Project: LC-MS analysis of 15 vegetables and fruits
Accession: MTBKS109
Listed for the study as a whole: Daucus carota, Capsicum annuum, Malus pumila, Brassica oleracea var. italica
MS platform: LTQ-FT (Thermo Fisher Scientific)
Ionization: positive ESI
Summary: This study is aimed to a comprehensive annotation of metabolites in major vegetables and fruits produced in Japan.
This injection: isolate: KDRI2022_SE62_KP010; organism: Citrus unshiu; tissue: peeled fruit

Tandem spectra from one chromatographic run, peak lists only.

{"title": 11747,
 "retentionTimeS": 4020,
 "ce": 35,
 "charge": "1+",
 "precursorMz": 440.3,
 "msms": [[422.4,999],[184.1,441]]}

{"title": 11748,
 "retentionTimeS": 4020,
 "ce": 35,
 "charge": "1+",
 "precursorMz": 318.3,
 "msms": [[301.3,999],[300.3,330],[283.3,389],[282.3,150],[266.3,38],[265.2,31]]}

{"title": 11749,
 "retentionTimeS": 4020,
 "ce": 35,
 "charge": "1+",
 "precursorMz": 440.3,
 "msms": [[423.3,999],[383.3,24],[381.3,30],[367.7,62],[295.1,46],[184.9,160],[184.0,314]]}

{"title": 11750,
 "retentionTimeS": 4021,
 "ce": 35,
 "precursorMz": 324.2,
 "msms": [[268.1,999],[212.2,24]]}

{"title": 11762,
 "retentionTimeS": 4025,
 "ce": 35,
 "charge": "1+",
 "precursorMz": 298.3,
 "msms": [[280.3,999],[263.2,21],[245.2,20]]}

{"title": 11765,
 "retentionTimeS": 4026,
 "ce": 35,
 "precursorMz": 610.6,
 "msms": [[600.9,569],[593.3,999],[592.2,706],[583.2,152],[574.3,114],[567.3,198],[566.4,144],[564.9,511],[560.2,106],[539.8,398],[529.5,68],[520.4,174],[507.5,141],[485.3,342],[479.0,149],[468.3,123],[467.2,114],[453.1,96],[448.0,215],[439.3,566],[435.2,157],[430.1,168],[429.2,135],[425.5,220],[364.4,161],[355.2,193],[325.3,85],[311.2,72],[309.2,114],[306.4,152],[303.9,249],[299.3,321],[288.2,123],[280.4,85],[206.7,68],[205.2,283]]}

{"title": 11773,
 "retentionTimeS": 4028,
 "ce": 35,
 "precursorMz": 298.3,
 "msms": [[280.3,999],[263.2,21]]}

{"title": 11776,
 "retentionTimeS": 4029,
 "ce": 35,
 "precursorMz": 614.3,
 "msms": [[604.9,241],[601.2,214],[599.8,243],[597.2,343],[596.2,999],[595.3,645],[589.7,246],[583.1,131],[582.2,318],[579.5,252],[578.8,115],[572.9,124],[570.4,593],[567.7,147],[565.7,238],[564.6,554],[554.7,265],[552.8,263],[547.4,111],[546.3,149],[534.3,112],[527.4,155],[517.0,155],[503.7,120],[497.5,180],[485.6,134],[456.1,105],[446.8,341],[420.3,105],[403.2,129],[361.1,125],[332.2,133],[251.0,350],[239.1,108],[209.1,119],[190.8,260]]}

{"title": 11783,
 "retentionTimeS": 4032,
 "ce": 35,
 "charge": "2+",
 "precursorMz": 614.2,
 "msms": [[927.5,410],[636.2,227],[606.8,234],[605.1,621],[595.8,999],[583.3,480],[582.6,420],[569.5,190],[567.8,556],[564.4,298],[555.5,419],[546.5,342],[536.5,219],[529.5,196],[528.8,328],[513.9,373],[509.3,203],[507.2,200],[496.4,196],[484.3,184],[477.3,531],[441.1,289],[425.9,257],[420.5,244],[381.2,313],[356.6,226],[328.1,371],[311.2,188],[309.2,208],[303.2,324],[286.3,185],[276.9,207],[260.5,178],[254.4,254],[226.2,234],[206.2,421]]}

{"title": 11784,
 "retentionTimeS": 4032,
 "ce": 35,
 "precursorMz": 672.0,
 "msms": [[662.3,229],[659.0,783],[654.1,166],[653.4,646],[636.5,245],[634.6,139],[627.4,572],[613.5,500],[611.3,999],[568.6,218],[567.3,729],[554.7,138],[543.3,138],[541.4,153],[539.2,128],[532.6,302],[507.4,367],[495.4,130],[491.2,293],[483.6,222],[455.4,165],[454.1,190],[441.1,143],[427.4,594],[419.1,146],[410.9,190],[397.3,205],[375.0,178],[369.1,157],[356.4,134],[331.1,157],[326.2,211],[311.3,615],[299.1,138],[293.2,171],[252.2,135]]}

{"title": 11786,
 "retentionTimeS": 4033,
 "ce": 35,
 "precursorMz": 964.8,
 "msms": [[947.2,270],[920.1,866],[793.1,999],[710.7,995],[582.5,713],[487.5,141]]}

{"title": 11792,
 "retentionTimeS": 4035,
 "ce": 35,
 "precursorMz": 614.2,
 "msms": [[613.9,326],[596.5,626],[595.8,999],[587.3,238],[582.5,419],[578.8,480],[568.4,200],[561.0,358],[555.4,219],[552.5,668],[542.2,554],[534.4,215],[498.9,336],[473.4,293],[472.6,261],[471.8,646],[441.3,419],[439.4,326],[422.3,228],[415.1,192],[413.8,279],[409.3,233],[397.5,349],[379.2,281],[353.4,400],[352.4,367],[317.2,200],[295.1,556],[288.4,200],[281.4,382],[267.3,275],[265.1,442],[263.3,210],[250.2,340],[195.0,214],[191.0,995]]}

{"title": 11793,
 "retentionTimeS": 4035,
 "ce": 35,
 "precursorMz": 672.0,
 "msms": [[672.0,173],[655.5,214],[654.8,148],[654.1,245],[653.2,999],[649.7,150],[633.7,279],[628.5,214],[627.5,386],[625.8,274],[611.4,238],[598.4,174],[597.5,162],[591.3,175],[575.4,172],[574.0,170],[567.1,582],[552.1,129],[531.4,282],[525.0,344],[510.1,142],[507.2,144],[497.4,170],[483.5,119],[457.3,166],[439.2,305],[428.5,204],[381.2,129],[367.2,167],[355.0,144],[345.2,120],[329.2,201],[325.1,134],[309.4,118],[281.5,175],[266.8,157]]}

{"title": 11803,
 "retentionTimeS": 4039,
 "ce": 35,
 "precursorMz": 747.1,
 "msms": [[729.3,289],[728.5,859],[715.4,410],[711.2,335],[706.9,220],[702.4,272],[701.3,181],[686.2,248],[678.3,434],[673.3,139],[670.5,999],[668.6,161],[646.8,527],[635.6,181],[624.7,139],[597.7,791],[590.4,497],[582.6,151],[566.7,309],[566.0,151],[555.6,188],[550.3,145],[535.5,272],[525.6,155],[491.6,129],[459.0,218],[440.1,266],[422.9,175],[370.2,164],[341.4,266],[318.7,169],[280.0,199],[271.2,302],[270.2,190],[265.3,145],[237.2,286]]}

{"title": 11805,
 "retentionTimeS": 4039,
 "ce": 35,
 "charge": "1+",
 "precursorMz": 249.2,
 "msms": [[231.0,276],[221.1,88],[208.0,25],[207.1,41],[203.1,89],[192.9,56],[189.0,59],[179.1,20],[174.8,104],[173.0,999],[164.9,23],[133.0,28],[116.9,126],[114.9,386],[100.8,82]]}

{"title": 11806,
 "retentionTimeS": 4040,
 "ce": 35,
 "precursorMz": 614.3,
 "msms": [[596.7,999],[595.8,272],[586.0,198],[583.8,166],[572.4,154],[565.6,138],[554.5,157],[552.4,373],[513.7,113],[512.4,154],[508.9,121],[495.8,169],[466.8,119],[463.3,169],[458.3,200],[431.4,114],[430.2,107],[426.3,105],[425.3,140],[424.3,160],[412.3,115],[407.1,141],[399.5,151],[396.6,194],[370.4,207],[355.4,102],[341.0,156],[320.5,131],[314.1,110],[309.1,133],[306.1,123],[295.2,111],[267.3,306],[257.2,138],[255.3,124],[191.3,118]]}

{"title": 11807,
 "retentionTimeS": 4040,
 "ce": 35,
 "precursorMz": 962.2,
 "msms": [[943.0,462],[920.1,236],[901.5,242],[853.4,218],[815.9,185],[810.7,527],[806.1,145],[773.5,242],[771.7,999],[761.0,401],[723.4,360],[661.5,293],[656.4,198],[636.1,196],[616.4,100],[593.4,84],[585.6,92],[429.2,134],[351.4,254],[319.3,226]]}

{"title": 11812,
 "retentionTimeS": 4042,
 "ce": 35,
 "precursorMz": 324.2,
 "msms": [[306.2,27],[268.1,999],[212.1,35]]}

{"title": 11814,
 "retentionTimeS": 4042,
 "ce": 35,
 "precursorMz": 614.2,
 "msms": [[605.3,549],[603.4,338],[596.2,805],[595.5,999],[594.6,385],[590.9,645],[585.4,444],[582.4,212],[581.7,186],[570.4,523],[567.3,169],[545.9,182],[540.5,216],[535.4,221],[520.8,265],[516.7,363],[509.6,285],[495.3,246],[486.1,218],[483.2,171],[440.5,167],[422.9,218],[422.2,562],[420.6,319],[403.6,178],[399.0,177],[397.4,195],[391.5,359],[383.2,255],[328.4,243],[324.3,532],[322.0,247],[312.2,329],[256.1,209],[248.3,169],[229.1,189]]}

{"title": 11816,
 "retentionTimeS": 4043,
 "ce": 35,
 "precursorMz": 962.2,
 "msms": [[944.7,226],[943.8,999],[926.9,420],[903.2,191],[857.1,167],[815.2,535],[798.6,950],[709.1,429],[683.4,290],[541.3,131],[532.5,868],[513.3,226],[469.0,84],[350.1,408]]}

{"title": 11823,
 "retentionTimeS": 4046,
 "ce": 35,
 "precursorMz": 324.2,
 "msms": [[268.1,999],[212.1,31]]}

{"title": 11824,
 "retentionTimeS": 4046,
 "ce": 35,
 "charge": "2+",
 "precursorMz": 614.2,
 "msms": [[865.0,90],[599.1,97],[596.6,663],[595.8,999],[586.5,83],[578.3,226],[569.9,189],[567.9,246],[553.6,111],[551.8,94],[525.2,201],[524.6,83],[523.9,121],[522.5,231],[510.5,96],[507.3,115],[484.6,170],[479.3,107],[467.5,154],[452.4,193],[451.2,88],[444.3,195],[439.2,170],[434.1,109],[414.4,105],[411.1,142],[392.9,100],[383.3,246],[367.1,333],[330.7,257],[318.4,233],[309.4,121],[297.7,142],[287.0,96],[220.4,126],[175.2,96]]}

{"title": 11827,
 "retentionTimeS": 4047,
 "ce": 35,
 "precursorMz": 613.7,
 "msms": [[596.3,361],[595.3,999],[593.2,310],[582.2,193],[577.3,570],[569.4,228],[567.8,337],[564.4,174],[555.4,208],[537.5,122],[534.4,130],[494.4,253],[491.0,235],[469.4,142],[467.2,211],[456.0,117],[455.2,144],[453.2,136],[449.3,212],[442.8,179],[433.3,201],[424.9,197],[415.2,144],[353.5,111],[345.2,133],[339.2,116],[323.5,243],[320.8,130],[319.4,149],[311.4,420],[309.5,187],[304.4,214],[303.2,354],[279.4,117],[268.2,137],[267.2,322]]}

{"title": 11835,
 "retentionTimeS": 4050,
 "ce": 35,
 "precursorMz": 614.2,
 "msms": [[598.6,445],[597.1,759],[596.4,999],[595.6,962],[578.2,195],[569.3,446],[568.6,506],[562.5,682],[561.2,232],[559.8,177],[557.6,173],[542.3,228],[534.3,207],[530.3,289],[516.3,330],[491.8,511],[473.4,181],[452.7,392],[407.3,239],[406.4,318],[397.1,219],[394.9,395],[386.9,297],[382.1,166],[372.3,276],[369.3,722],[363.3,353],[336.4,630],[328.2,159],[315.7,213],[309.4,709],[295.4,394],[279.9,197],[279.2,293],[212.2,206],[211.1,167]]}

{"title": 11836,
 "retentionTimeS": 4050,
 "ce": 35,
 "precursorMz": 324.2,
 "msms": [[306.1,23],[268.1,999],[212.2,34]]}

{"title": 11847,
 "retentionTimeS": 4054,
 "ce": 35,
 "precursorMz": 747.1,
 "msms": [[729.1,559],[728.3,717],[715.4,373],[714.2,698],[703.5,401],[702.7,532],[701.3,382],[687.7,182],[681.3,804],[672.5,345],[671.8,262],[670.3,998],[666.7,158],[648.8,575],[626.7,494],[625.4,277],[616.3,244],[593.6,382],[585.4,369],[563.6,241],[555.8,442],[542.9,999],[501.4,282],[452.2,137],[429.1,214],[395.2,155],[386.3,190],[385.3,136],[370.4,185],[359.2,202],[318.3,282],[303.0,213],[295.0,211],[285.2,164],[274.2,146],[271.2,237]]}

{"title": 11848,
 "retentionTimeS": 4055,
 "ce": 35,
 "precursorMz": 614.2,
 "msms": [[605.1,467],[596.3,999],[595.6,371],[570.6,308],[569.3,172],[552.3,202],[551.2,191],[548.0,169],[542.0,214],[539.0,227],[526.5,105],[524.0,141],[523.4,105],[508.2,273],[467.6,97],[452.3,95],[447.4,187],[438.2,186],[431.2,151],[425.2,219],[412.5,103],[401.5,141],[397.2,149],[385.1,187],[353.5,188],[341.0,208],[329.1,101],[319.1,142],[309.5,133],[303.3,110],[301.0,149],[295.3,217],[293.9,115],[292.3,120],[275.9,144],[237.2,95]]}

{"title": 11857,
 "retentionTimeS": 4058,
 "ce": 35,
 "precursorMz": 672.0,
 "msms": [[663.2,306],[657.5,261],[654.8,368],[653.3,663],[651.2,250],[628.6,308],[625.6,266],[622.3,394],[613.6,217],[612.5,352],[599.7,328],[597.4,135],[581.7,519],[573.7,137],[539.3,220],[514.5,227],[511.1,419],[509.5,294],[500.4,999],[487.0,245],[484.4,200],[478.5,458],[459.3,252],[446.1,169],[432.2,274],[416.6,169],[412.9,517],[393.1,261],[383.2,147],[367.2,160],[353.2,537],[351.3,366],[310.3,503],[309.1,393],[287.1,133],[238.1,228]]}

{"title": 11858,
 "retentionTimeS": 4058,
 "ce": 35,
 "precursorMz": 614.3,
 "msms": [[605.1,183],[598.4,234],[596.2,999],[583.5,569],[581.7,222],[570.3,277],[568.1,340],[566.9,209],[554.9,276],[538.3,152],[534.9,129],[532.5,131],[525.3,258],[523.7,223],[514.5,157],[493.3,169],[486.0,133],[484.0,160],[454.8,237],[450.2,329],[441.3,195],[434.4,428],[430.7,141],[425.3,128],[385.3,141],[383.2,200],[354.3,259],[352.4,128],[338.6,121],[325.2,241],[310.3,204],[304.3,282],[293.1,169],[282.6,210],[263.4,220],[181.2,163]]}

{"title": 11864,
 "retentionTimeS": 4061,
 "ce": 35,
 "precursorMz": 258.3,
 "msms": [[240.2,999],[230.1,24]]}
